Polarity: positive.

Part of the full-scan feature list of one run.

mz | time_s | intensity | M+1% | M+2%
284.923 | 761 | 3.0e1 | - | -
243.892 | 761 | 2.8e1 | - | -
101.076 | 761 | 2.9e1 | - | -
114.019 | 761 | 1.4e1 | - | -
111.977 | 761 | 9.8e0 | - | -
272.884 | 762 | 7.7e0 | - | -
153.983 | 762 | 1.7e1 | - | -
301.134 | 763 | 1.9e1 | - | -
137.971 | 763 | 1.6e1 | - | -
119.056 | 763 | 9.1e0 | - | -
187.984 | 764 | 1.6e1 | - | -
195.998 | 764 | 4.5e1 | - | -
154.973 | 765 | 7.9e1 | - | -
153.956 | 766 | 1.5e1 | - | -
100.510 | 766 | 6.1e1 | - | -
130.973 | 766 | 2.2e1 | - | -
102.097 | 767 | 7.1e0 | - | -
115.961 | 767 | 1.4e1 | - | -
130.968 | 768 | 2.6e1 | - | -
108.024 | 768 | 1.2e1 | - | -
101.506 | 768 | 9.0e0 | - | -
111.522 | 768 | 7.2e1 | - | -
286.915 | 768 | 9.6e0 | - | -
139.989 | 769 | 5.3e1 | - | -
140.953 | 770 | 3.5e1 | - | -
110.518 | 770 | 1.9e1 | - | -
126.969 | 770 | 1.7e1 | - | -
113.968 | 770 | 3.6e1 | - | -
137.972 | 772 | 1.5e1 | - | -
272.908 | 772 | 7.1e0 | - | -
126.976 | 773 | 2.0e1 | - | -
151.977 | 773 | 1.8e1 | - | -
111.820 | 773 | 4.1e0 | - | -
143.961 | 774 | 5.7e1 | - | -
100.005 | 774 | 1.5e1 | - | -
171.990 | 774 | 5.1e0 | - | -
146.994 | 774 | 7.1e0 | - | -
195.994 | 775 | 4.9e1 | - | -
130.971 | 775 | 1.6e1 | - | -
110.513 | 775 | 1.5e1 | - | -
